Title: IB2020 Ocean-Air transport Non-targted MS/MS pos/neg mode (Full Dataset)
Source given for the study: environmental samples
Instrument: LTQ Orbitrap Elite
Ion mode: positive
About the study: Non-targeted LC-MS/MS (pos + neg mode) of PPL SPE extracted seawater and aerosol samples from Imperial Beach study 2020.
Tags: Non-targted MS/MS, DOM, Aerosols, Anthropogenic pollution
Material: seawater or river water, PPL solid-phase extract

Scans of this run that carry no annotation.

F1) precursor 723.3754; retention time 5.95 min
569.3103 ... 495
570.3143 ... 41
723.3721 ... 999

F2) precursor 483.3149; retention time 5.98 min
193.0638 ... 177
201.1472 ... 999

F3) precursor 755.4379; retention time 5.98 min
54.8929 ... 5
70.9038 ... 5
102.1319 ... 9
113.0730 ... 6
122.8651 ... 5
132.0703 ... 6
136.1029 ... 5
169.9231 ... 6
174.0817 ... 7
240.9261 ... 6
468.6517 ... 6
481.2541 ... 6
552.0388 ... 5
755.4333 ... 999

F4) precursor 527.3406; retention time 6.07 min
136.9737 ... 107
154.9557 ... 90
157.9373 ... 103
178.1209 ... 179
201.1471 ... 999
262.1791 ... 103
275.0156 ... 91
318.2396 ... 228
362.3170 ... 100
372.0945 ... 97
446.7461 ... 103
450.2939 ... 180
489.2527 ... 148
509.3321 ... 253

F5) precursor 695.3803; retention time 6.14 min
695.3782 ... 999
695.4810 ... 32
695.5280 ... 30

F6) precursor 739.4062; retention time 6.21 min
739.4028 ... 999

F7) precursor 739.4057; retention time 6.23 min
739.4036 ... 999

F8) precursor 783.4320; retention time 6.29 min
783.4296 ... 999
783.5505 ... 48
783.6095 ... 38

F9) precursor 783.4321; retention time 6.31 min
783.4294 ... 999
783.5515 ... 30
783.6093 ... 32

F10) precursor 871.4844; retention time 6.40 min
871.4805 ... 999
871.6241 ... 41
871.6903 ... 42

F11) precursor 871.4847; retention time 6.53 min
871.4808 ... 999
871.6293 ... 33
871.6899 ... 36

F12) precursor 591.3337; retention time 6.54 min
591.3309 ... 999

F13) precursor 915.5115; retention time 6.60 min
81.0845 ... 21
915.5063 ... 999

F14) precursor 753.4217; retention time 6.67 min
753.4187 ... 999

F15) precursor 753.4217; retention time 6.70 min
753.4182 ... 999

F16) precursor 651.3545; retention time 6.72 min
463.2459 ... 999

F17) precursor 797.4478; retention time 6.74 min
797.4438 ... 999
797.6267 ... 27

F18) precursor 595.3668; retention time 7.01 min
91.9526 ... 194
184.7920 ... 199
240.8111 ... 208
243.1580 ... 747
255.8885 ... 227
257.0967 ... 228
345.9850 ... 342
421.1223 ... 224
549.6641 ... 246
559.3027 ... 999

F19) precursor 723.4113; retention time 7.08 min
723.4084 ... 999
723.5673 ... 33

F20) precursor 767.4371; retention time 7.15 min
767.4340 ... 999
767.5517 ... 30
767.6076 ... 31

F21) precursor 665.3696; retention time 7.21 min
665.3673 ... 999

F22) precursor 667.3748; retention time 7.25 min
464.2527 ... 7
667.3723 ... 999

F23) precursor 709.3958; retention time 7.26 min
709.3932 ... 999

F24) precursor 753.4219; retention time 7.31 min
753.4186 ... 999
753.5349 ... 34
753.5881 ... 38

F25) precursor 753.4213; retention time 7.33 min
753.4183 ... 999
753.5878 ... 29

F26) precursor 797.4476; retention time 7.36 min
595.3267 ... 5
797.4445 ... 999

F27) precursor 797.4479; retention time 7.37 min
797.4453 ... 999

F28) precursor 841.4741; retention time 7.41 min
841.4711 ... 999
841.6066 ... 42
841.6710 ... 39

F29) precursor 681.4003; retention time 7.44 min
681.3984 ... 999

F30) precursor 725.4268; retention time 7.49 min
725.4236 ... 999

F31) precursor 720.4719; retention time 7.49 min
77.0500 ... 54
82.1163 ... 60
86.8773 ... 48
92.9454 ... 51
143.0919 ... 50
149.9880 ... 59
199.1314 ... 999
213.1474 ... 172
290.2469 ... 52
375.7102 ... 49
442.8285 ... 52
457.2209 ... 49
544.8245 ... 55
655.9282 ... 52

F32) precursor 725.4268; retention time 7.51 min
725.4239 ... 999
725.5833 ... 27

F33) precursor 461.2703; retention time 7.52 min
460.2559 ... 137
461.2688 ... 999

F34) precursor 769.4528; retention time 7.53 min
769.4501 ... 999

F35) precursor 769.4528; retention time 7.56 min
551.2930 ... 5
769.4495 ... 999

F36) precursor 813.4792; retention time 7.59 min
813.4758 ... 999

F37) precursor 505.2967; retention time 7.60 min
504.2790 ... 504
505.2930 ... 999

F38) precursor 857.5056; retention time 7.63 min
89.0593 ... 8
114.1365 ... 8
125.8762 ... 7
155.1194 ... 9
207.7646 ... 9
254.2306 ... 8
321.2398 ... 8
338.7098 ... 12
412.8524 ... 8
465.5088 ... 7
564.0421 ... 11
642.4982 ... 8
760.4763 ... 8
857.5020 ... 999

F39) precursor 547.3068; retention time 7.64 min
547.3043 ... 999

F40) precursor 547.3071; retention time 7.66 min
547.3092 ... 999

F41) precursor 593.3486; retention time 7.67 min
591.3239 ... 6
593.3455 ... 999

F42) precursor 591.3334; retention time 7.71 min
591.3439 ... 999

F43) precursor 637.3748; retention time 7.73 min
636.3592 ... 999
637.3647 ... 804

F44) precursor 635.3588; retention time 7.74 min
635.3566 ... 999

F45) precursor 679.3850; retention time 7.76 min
463.2484 ... 5
679.3825 ... 999

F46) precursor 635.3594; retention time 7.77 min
360.1975 ... 999

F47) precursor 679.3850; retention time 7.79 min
679.3831 ... 999

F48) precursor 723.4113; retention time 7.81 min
723.4084 ... 999

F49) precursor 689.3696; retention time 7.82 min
501.2619 ... 8
665.2791 ... 6
689.3653 ... 999

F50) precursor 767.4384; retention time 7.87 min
52.0002 ... 778
89.0591 ... 817
105.0509 ... 768
131.1387 ... 832
138.8299 ... 768
149.9863 ... 796
225.0961 ... 776
242.2804 ... 898
268.0386 ... 999
334.6910 ... 830
373.3426 ... 826
576.8378 ... 905
596.6678 ... 781
727.9722 ... 983

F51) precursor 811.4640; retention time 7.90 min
53.9210 ... 657
70.0048 ... 692
88.0575 ... 682
89.0591 ... 999
118.9613 ... 582
133.0853 ... 888
185.9361 ... 624
186.0245 ... 634
249.1083 ... 686
308.2124 ... 671
400.7032 ... 608
439.1006 ... 680
480.6538 ... 615
687.4627 ... 647

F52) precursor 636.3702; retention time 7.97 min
205.0972 ... 999
409.1746 ... 131
536.3076 ... 94

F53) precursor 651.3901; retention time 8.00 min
650.3763 ... 263
651.3873 ... 999

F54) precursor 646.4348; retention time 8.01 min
106.9517 ... 343
134.0133 ... 338
142.9691 ... 385
152.0234 ... 315
184.9528 ... 344
256.9332 ... 326
309.2405 ... 340
347.2114 ... 326
364.2238 ... 711
417.9572 ... 333
421.2000 ... 598
422.2061 ... 999
471.7280 ... 322
610.5910 ... 383

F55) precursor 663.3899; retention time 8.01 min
663.3870 ... 999
663.5257 ... 30

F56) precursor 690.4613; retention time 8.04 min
117.0535 ... 228
134.1447 ... 200
149.1644 ... 197
185.1854 ... 216
190.0181 ... 250
229.1413 ... 405
364.2240 ... 668
465.2225 ... 810
466.2340 ... 999
510.2725 ... 224
558.0092 ... 204
651.8685 ... 208
659.9443 ... 218
664.9432 ... 198

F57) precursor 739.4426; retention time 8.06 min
89.0594 ... 14
133.0853 ... 10
321.2414 ... 9
547.9935 ... 8
739.4408 ... 999

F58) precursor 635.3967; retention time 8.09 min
89.0588 ... 26
133.0848 ... 20
184.0720 ... 11
319.2241 ... 9
635.3925 ... 999

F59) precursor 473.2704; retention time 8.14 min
473.2693 ... 999

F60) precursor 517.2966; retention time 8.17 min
517.2957 ... 999
